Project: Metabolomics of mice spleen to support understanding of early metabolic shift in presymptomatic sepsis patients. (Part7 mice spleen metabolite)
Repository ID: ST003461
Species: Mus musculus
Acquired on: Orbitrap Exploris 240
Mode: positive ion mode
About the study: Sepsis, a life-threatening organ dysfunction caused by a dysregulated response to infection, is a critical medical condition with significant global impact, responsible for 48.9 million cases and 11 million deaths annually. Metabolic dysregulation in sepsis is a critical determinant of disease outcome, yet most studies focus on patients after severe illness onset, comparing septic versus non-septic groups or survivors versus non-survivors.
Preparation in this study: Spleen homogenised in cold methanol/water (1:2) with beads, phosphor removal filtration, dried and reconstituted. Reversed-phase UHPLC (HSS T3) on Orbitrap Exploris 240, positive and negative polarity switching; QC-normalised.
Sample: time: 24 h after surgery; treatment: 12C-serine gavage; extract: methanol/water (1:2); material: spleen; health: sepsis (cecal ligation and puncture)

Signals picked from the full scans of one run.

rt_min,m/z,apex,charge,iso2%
6.31,334.177,2.6e5,-,-
6.31,169.086,2.5e5,-,-
6.32,878.815,2.0e6,3,-
6.32,743.910,1.8e6,2,-
6.32,330.142,1.8e6,-,-
6.32,492.298,1.4e6,2,-
6.32,447.318,1.3e6,-,-
6.32,132.102,9.1e5,-,-
6.32,745.415,8.9e5,-,-
6.32,552.337,8.3e5,-,-
6.32,700.839,8.3e5,2,-
6.32,187.108,7.4e5,-,-
6.32,331.095,6.8e5,-,-
6.32,467.562,6.5e5,3,-
6.32,232.168,6.2e5,-,-
6.32,269.126,5.7e5,-,-
6.32,185.165,5.5e5,-,-
6.32,664.859,5.3e5,2,-
6.32,538.324,5.0e5,-,-
6.32,289.116,4.5e5,-,-
6.32,496.610,4.5e5,-,-
6.32,617.358,3.5e5,2,-
6.32,599.376,3.4e5,-,-
6.32,548.268,3.2e5,-,-
6.32,211.144,2.9e5,-,-
6.32,219.113,2.9e5,-,-
6.32,687.034,2.8e5,3,-
6.32,575.085,2.6e5,-,-
6.32,70.065,2.4e5,-,-
6.33,295.165,2.3e6,1,-
6.33,660.115,2.1e6,-,-
6.33,269.095,1.9e6,1,-
6.33,467.286,1.8e6,-,-
6.33,380.218,1.4e6,-,-
6.33,729.350,8.2e5,2,-
6.33,452.730,8.0e5,2,-
6.33,316.223,7.6e5,-,-
6.33,443.883,7.1e5,-,-
6.33,781.771,7.0e5,3,-
6.33,432.282,6.9e5,-,-
6.33,338.148,5.7e5,-,-
6.33,381.729,5.5e5,2,-
6.33,665.321,5.3e5,-,-
6.33,665.109,5.2e5,-,-
6.33,486.569,5.1e5,3,-
6.33,766.446,4.7e5,-,-
6.33,467.225,3.7e5,-,-
6.33,527.892,3.6e5,-,-
6.33,475.278,3.5e5,-,-
6.33,303.661,3.4e5,-,-
6.33,908.978,3.2e5,-,-
6.33,672.843,2.9e5,-,-
6.33,525.328,2.9e5,-,-
6.33,727.384,2.8e5,-,-
6.33,528.093,2.6e5,-,-
6.33,673.093,2.6e5,-,-
6.34,397.261,2.0e6,2,-
6.34,130.159,1.9e6,-,-
6.34,259.105,1.5e6,-,-
6.34,681.372,9.5e5,2,-
6.34,681.121,8.1e5,2,-
6.34,353.721,8.0e5,-,-
6.34,574.641,7.7e5,3,-
6.34,557.946,7.1e5,3,-
6.34,364.187,6.0e5,-,-
6.34,332.218,5.5e5,-,-
6.34,330.202,4.5e5,-,-
6.34,908.160,3.6e5,-,-
6.34,836.417,3.2e5,-,-
6.34,183.102,2.8e5,-,-
6.34,418.264,2.8e5,-,-
6.34,415.194,2.5e5,-,-
6.34,908.494,2.5e5,-,-
6.35,517.269,1.9e6,2,-
6.35,292.129,1.5e6,-,-
6.35,546.267,1.3e6,2,-
6.35,663.118,1.2e6,-,-
6.35,693.831,9.5e5,2,-
6.35,199.144,8.3e5,-,-
6.35,662.867,8.1e5,2,-
6.35,462.890,7.9e5,-,-
6.35,481.751,6.6e5,-,-
6.35,393.213,6.2e5,1,-
6.35,417.217,4.0e5,-,-
6.35,503.324,3.5e5,-,-
6.35,385.245,3.4e5,-,-
6.35,354.200,3.3e5,-,-
6.35,355.138,3.0e5,-,-
6.35,633.346,3.0e5,-,-
6.35,565.298,2.9e5,2,-
6.35,633.096,2.5e5,2,-
6.37,327.201,1.6e6,-,-
6.37,414.872,1.0e6,-,-
6.37,621.805,6.2e5,2,-
6.37,478.314,3.8e5,3,-
6.37,839.454,2.9e5,-,-
6.37,530.695,2.8e5,-,-
6.38,319.140,2.1e6,-,-
6.38,333.156,1.6e6,1,-
6.38,272.186,1.1e6,-,-
6.38,287.137,8.2e5,-,-
6.38,262.119,6.8e5,1,-
6.38,483.293,6.6e5,-,-
6.38,235.111,6.1e5,-,-
6.38,400.256,5.0e5,-,-
6.38,341.122,3.8e5,-,-
6.38,748.127,3.2e5,3,-
6.38,373.245,3.0e5,-,-
6.38,416.228,2.7e5,-,-
6.39,650.315,2.2e6,2,-
6.39,188.152,1.8e6,-,-
6.39,582.775,1.3e6,2,-
6.39,433.879,1.1e6,3,-
6.39,495.769,8.5e5,-,-
6.39,757.381,6.9e5,2,-
6.39,384.549,5.0e5,-,-
6.39,253.164,4.3e5,-,-
6.39,723.732,4.0e5,-,-
6.39,128.131,3.9e5,-,-
6.39,684.875,3.5e5,-,-
6.39,595.814,3.0e5,2,-
6.39,760.737,2.7e5,-,-
6.39,736.713,2.7e5,3,-
6.39,801.423,2.5e5,-,-
6.39,418.719,2.5e5,-,-
6.40,295.129,2.1e6,1,-
6.40,720.638,1.8e6,2,-
6.40,439.266,1.5e6,-,-
6.40,721.389,1.2e6,-,-
6.40,471.301,7.2e5,-,-
6.40,530.315,6.7e5,-,-
6.40,458.309,5.6e5,-,-
6.40,500.782,3.6e5,-,-
6.40,601.570,3.3e5,-,-
6.40,503.193,3.1e5,-,-
6.40,811.449,3.0e5,-,-
6.41,261.127,2.2e6,1,-
6.41,785.892,2.2e6,2,-
6.41,202.084,2.0e6,-,-
6.41,279.137,1.9e6,-,-
6.41,692.361,1.4e6,1,-
6.41,121.065,1.0e6,-,-
6.41,413.761,9.1e5,-,-
6.41,131.049,8.1e5,-,-
6.41,581.790,7.7e5,2,-
6.41,576.913,6.3e5,-,-
6.41,583.350,4.6e5,3,-
6.41,481.211,3.7e5,-,-
6.41,960.515,3.4e5,3,-
6.41,726.385,2.8e5,2,-
6.41,576.712,2.8e5,-,-
6.42,306.145,1.7e6,-,-
6.42,371.229,1.7e6,1,-
6.42,402.233,9.4e5,-,-
6.42,366.202,6.4e5,1,-
6.42,726.756,4.5e5,3,-
6.42,285.124,4.5e5,-,-
6.43,617.885,2.3e6,2,-
6.43,594.022,9.9e5,3,-
6.43,412.259,7.3e5,3,-
6.43,326.207,6.3e5,-,-
6.43,393.211,6.2e5,-,-
6.43,347.171,6.0e5,-,-
6.43,529.371,5.0e5,-,-
6.43,388.184,3.3e5,-,-
6.43,318.203,2.6e5,-,-
6.44,778.937,1.8e6,2,-
6.44,519.627,1.8e6,3,-
6.44,85.328,1.7e6,-,-
6.44,85.384,1.4e6,-,-
6.44,530.273,1.4e6,3,-
6.44,317.147,1.3e6,-,-
6.44,794.906,1.2e6,2,-
6.44,876.954,1.1e6,2,-
6.44,701.766,6.5e5,-,-
6.44,876.704,6.5e5,2,-
6.44,514.731,6.2e5,-,-
6.44,85.440,5.9e5,-,-
6.44,555.362,5.9e5,-,-
6.44,724.142,5.6e5,2,-
6.44,390.740,5.1e5,-,-
6.44,203.086,4.0e5,-,-
6.44,512.584,3.4e5,-,-
6.44,393.250,3.4e5,-,-
6.44,85.327,2.8e5,-,-
6.44,328.127,2.7e5,-,-
6.44,529.939,2.6e5,-,-
6.45,472.276,1.7e6,-,-
6.45,303.131,1.6e6,-,-
6.45,724.392,9.4e5,2,-
6.45,334.140,7.9e5,-,-
6.45,256.115,7.6e5,-,-
6.45,763.398,7.5e5,-,-
6.45,474.262,6.3e5,-,-
6.45,596.583,5.8e5,2,-
6.45,701.966,4.9e5,-,-
6.45,705.392,4.8e5,3,-
6.45,491.240,4.4e5,3,-
6.45,583.377,4.2e5,2,-
6.45,202.180,4.2e5,-,-
